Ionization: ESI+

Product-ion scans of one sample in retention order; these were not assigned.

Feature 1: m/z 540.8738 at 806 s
> 25 %	200.951; 225.054; 226.952; 327.205; 336.926
≤ 25 %	216.933; 247.041; 267.091; 267.104; 286.884; 299.882; 311.025; 311.043; 336.962; 337.926; 361.022; 372.863; 386.865; 404.916; 407.017; 407.053; 409.798; 420.892; 446.948; 469.794; 478.772; 485.808; 539.354

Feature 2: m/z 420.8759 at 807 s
> 25 %	216.923; 218.922; 220.936; 226.954; 322.970; 323.980
≤ 25 %	195.130; 199.093; 203.072; 208.982; 213.105; 227.947; 236.892; 237.083; 237.217; 265.041; 282.207; 284.885; 286.995; 288.917; 296.913; 318.879; 321.097; 350.957; 361.919; 376.980; 377.117; 419.331

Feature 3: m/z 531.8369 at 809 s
> 25 %	225.049; 226.952; 363.934; 471.792
≤ 25 %	198.952; 200.947; 226.980; 242.928; 256.994; 270.992; 288.924; 333.033; 336.802; 336.922; 361.024; 362.918; 363.928; 363.938; 376.981; 381.794; 394.884; 404.909; 418.988; 418.994; 426.792; 430.918; 470.898; 485.872

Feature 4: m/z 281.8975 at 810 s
> 25 %	203.075; 220.055; 250.177; 280.096
≤ 25 %	195.934; 197.034; 201.050; 202.049; 203.082; 206.082; 207.103; 208.958; 216.921; 219.058; 220.039; 223.129; 225.052; 235.067; 240.095; 243.115; 247.100; 249.111; 250.190; 252.136; 254.985; 263.125; 266.126; 280.121

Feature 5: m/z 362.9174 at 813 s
> 25 %	225.053; 226.956
≤ 25 %	207.875; 207.904; 208.885; 218.864; 219.873; 224.889; 226.058; 226.927; 226.989; 277.936; 278.858; 283.257; 295.956; 299.029; 306.171; 309.248; 315.221; 331.324; 336.976; 343.251; 345.205; 345.277; 347.188; 360.322; 361.247; 361.324

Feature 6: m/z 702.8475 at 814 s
> 25 %	226.952; 430.914
≤ 25 %	225.050; 226.053; 226.975; 242.929; 293.055; 294.947; 362.925; 363.004; 397.874; 416.877; 420.878; 430.886; 431.923; 436.877; 490.835; 498.901; 499.901; 505.944; 566.887; 566.923; 568.875; 634.883; 634.903

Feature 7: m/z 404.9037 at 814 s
> 25 %	195.125; 200.952; 225.053; 339.036
≤ 25 %	196.096; 216.923; 218.926; 224.911; 226.052; 226.966; 228.072; 229.930; 238.982; 241.159; 245.978; 258.862; 259.979; 260.866; 272.017; 282.876; 288.922; 300.906; 360.093; 360.316; 362.895; 372.842; 387.111; 403.312

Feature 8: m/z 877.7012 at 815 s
> 25 %	226.952
≤ 25 %	198.956; 200.949; 288.924; 303.136; 362.925; 420.884; 430.910; 458.024; 460.910; 495.195; 498.897; 566.879; 575.488; 576.506; 597.466; 597.499; 599.499; 600.506; 600.524; 601.535; 622.490; 695.830; 784.496; 853.782; 874.764

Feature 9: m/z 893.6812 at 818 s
> 25 %	226.951
≤ 25 %	200.954; 225.048; 226.985; 228.965; 242.922; 280.887; 284.956; 288.921; 354.887; 361.022; 362.924; 378.895; 424.903; 427.008; 430.911; 437.975; 439.129; 528.752; 530.823; 554.946; 586.289; 621.095; 689.921; 703.870; 812.132; 817.844; 828.940

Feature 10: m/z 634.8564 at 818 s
> 25 %	225.055; 226.951; 361.026; 362.926; 430.915
≤ 25 %	198.955; 218.918; 226.055; 226.985; 227.955; 238.905; 243.950; 265.047; 267.100; 282.906; 294.916; 295.949; 362.018; 362.957; 388.916; 438.874; 457.881; 457.901; 496.988; 497.006; 498.898; 566.884; 628.867

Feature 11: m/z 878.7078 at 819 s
> 25 %	226.951; 575.494; 575.511; 576.505; 597.482; 598.489; 599.502; 600.510; 621.488; 622.481
≤ 25 %	198.952; 200.951; 239.232; 303.233; 306.898; 362.933; 430.915; 437.284; 575.595; 577.506; 578.496; 578.511; 599.521; 600.573; 601.516; 874.749; 875.738; 876.805

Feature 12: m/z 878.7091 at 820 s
> 25 %	226.952; 575.503; 576.514; 597.489; 598.489; 599.507; 621.487
≤ 25 %	221.223; 239.239; 242.926; 263.242; 303.224; 336.935; 362.933; 575.541; 575.846; 577.506; 597.534; 597.594; 600.499; 600.509; 601.516; 602.509; 622.486; 874.784; 875.769; 875.802; 876.700

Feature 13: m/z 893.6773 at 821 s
> 25 %	226.953
≤ 25 %	198.956; 200.953; 216.919; 225.047; 239.067; 242.926; 298.976; 309.919; 312.179; 314.949; 362.925; 410.910; 430.903; 448.987; 466.892; 469.890; 486.980; 498.878; 540.893; 547.425; 554.925; 579.945; 757.834; 788.557; 847.772; 855.568; 872.324

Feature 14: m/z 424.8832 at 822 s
> 25 %	245.118; 288.921
≤ 25 %	203.071; 218.920; 218.930; 220.937; 226.951; 239.149; 239.170; 245.151; 246.120; 247.119; 263.133; 270.976; 288.942; 305.028; 357.147

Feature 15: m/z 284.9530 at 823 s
> 25 %	208.116; 209.190; 209.880; 216.920; 218.928; 219.991; 223.003; 224.113; 224.212; 226.054; 226.252; 232.986; 236.026; 238.145; 238.178; 239.032; 242.163; 243.151; 243.996; 245.102; 245.119; 251.179; 283.273
≤ 25 %	235.981; 283.020

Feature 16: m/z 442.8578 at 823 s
> 25 %	225.054; 226.953; 226.978; 241.034; 306.892; 327.883; 346.971; 394.957; 441.303
≤ 25 %	200.092; 230.880; 231.225; 235.892; 240.886; 240.907; 254.971; 256.971; 266.946; 275.893; 282.166; 305.914; 306.943; 357.023; 391.336; 396.964; 397.053; 409.995; 418.939

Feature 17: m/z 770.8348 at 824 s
> 25 %	226.953; 430.910
≤ 25 %	225.057; 227.955; 238.950; 242.930; 246.940; 256.966; 282.913; 315.021; 362.925; 497.010; 498.899; 498.914; 566.884; 602.839; 634.872; 702.865; 703.905

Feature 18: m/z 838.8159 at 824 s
> 25 %	226.951
≤ 25 %	200.952; 216.925; 216.939; 228.951; 256.952; 288.922; 294.944; 306.899; 361.031; 362.914; 381.807; 430.888; 430.914; 483.169; 566.876; 566.895; 634.881; 702.855; 703.850; 703.877

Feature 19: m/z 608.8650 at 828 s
> 25 %	200.952; 216.920; 225.051; 225.055; 226.952; 288.914; 336.926; 404.906; 404.912; 472.900
≤ 25 %	200.978; 206.890; 217.070; 226.972; 242.931; 256.968; 258.946; 309.293; 311.043; 330.921; 356.890; 383.004; 424.897; 425.839; 485.080; 523.834; 547.902; 575.670

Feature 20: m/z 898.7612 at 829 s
> 25 %	226.952; 599.501; 600.507; 601.519
≤ 25 %	200.950; 216.936; 225.055; 226.975; 243.958; 245.224; 263.236; 294.936; 337.272; 362.927; 430.916; 543.913; 555.954; 566.885; 586.800; 600.476; 600.483; 601.645; 602.520; 603.536; 703.852; 881.751; 881.772; 895.717

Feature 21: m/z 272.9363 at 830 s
> 25 %	195.138; 201.089; 225.054; 226.054
≤ 25 %	195.928; 197.014; 197.100; 199.059; 203.035; 204.906; 208.211; 209.197; 213.906; 215.052; 217.023; 225.916; 226.038; 240.117; 243.067; 243.098; 243.187; 245.028; 253.102

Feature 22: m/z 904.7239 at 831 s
> 25 %	226.951; 623.490
≤ 25 %	218.920; 225.048; 236.913; 263.239; 281.909; 288.926; 294.935; 308.898; 361.023; 362.925; 362.944; 362.967; 430.918; 488.871; 566.881; 599.508; 600.504; 601.494; 601.510; 602.517; 621.476; 624.489; 624.506; 702.861; 766.763; 902.797

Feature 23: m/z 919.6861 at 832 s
> 25 %	226.952
≤ 25 %	198.955; 198.966; 216.924; 225.052; 242.929; 248.881; 266.943; 280.893; 361.032; 362.922; 415.940; 420.903; 430.902; 430.916; 436.864; 451.797; 487.753; 625.846; 680.829; 716.965; 782.828

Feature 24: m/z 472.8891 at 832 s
> 25 %	200.951; 225.053; 225.063; 226.954; 294.921; 336.925
≤ 25 %	198.957; 200.971; 201.887; 203.089; 208.883; 226.874; 226.895; 226.973; 238.894; 247.165; 252.897; 254.889; 268.900; 288.924; 295.035; 297.845; 305.909; 316.979; 360.889; 382.921; 407.032; 447.798

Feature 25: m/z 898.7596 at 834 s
> 25 %	226.951; 599.504; 600.505; 601.520; 602.529
≤ 25 %	198.960; 225.062; 227.954; 245.226; 263.235; 263.256; 264.241; 265.248; 362.925; 412.880; 430.920; 601.565; 603.522; 603.530; 603.537; 682.806; 760.806; 881.765

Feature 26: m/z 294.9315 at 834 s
> 25 %	225.055; 226.054; 226.952
≤ 25 %	197.928; 203.067; 203.085; 204.070; 207.139; 210.197; 221.114; 223.108; 224.877; 225.107; 227.162; 227.945; 227.957; 228.954; 235.157; 237.071; 238.894; 247.091; 256.891; 261.252; 263.274; 266.706; 279.270; 293.137; 293.205

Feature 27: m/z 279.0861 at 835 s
> 25 %	201.046; 202.047
≤ 25 %	194.985; 196.922; 196.995; 197.016; 197.081; 203.022; 203.068; 204.050; 219.026; 219.054; 219.065; 219.086; 219.923; 220.067; 221.146; 231.071; 232.073; 236.767; 236.939; 242.118; 245.158; 250.071; 261.962; 263.163; 264.140; 277.227

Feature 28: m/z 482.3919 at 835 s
> 25 %	226.951; 283.174; 283.196
≤ 25 %	200.951; 218.926; 221.144; 224.985; 225.042; 225.053; 226.939; 227.008; 228.125; 232.912; 247.074; 280.892; 280.992; 282.884; 293.048; 311.038; 325.020; 344.035; 345.080; 346.072; 434.870; 435.902; 449.864; 451.879; 453.934

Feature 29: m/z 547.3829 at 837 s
> 25 %	305.140
≤ 25 %	211.024; 225.045; 225.056; 226.950; 292.914; 294.939; 298.346; 306.143; 306.162; 312.799; 318.800; 323.127; 323.147; 324.157; 330.897; 344.857; 407.056; 419.345; 471.795; 489.808

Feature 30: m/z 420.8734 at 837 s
> 25 %	216.921; 218.918; 225.064; 226.954; 239.143
≤ 25 %	195.119; 217.072; 225.056; 226.971; 246.877; 247.861; 268.070; 282.966; 282.981; 283.056; 288.922; 298.876; 305.863; 320.995; 322.958; 336.905; 338.042; 355.137; 355.180; 368.069; 368.360; 379.120; 419.284
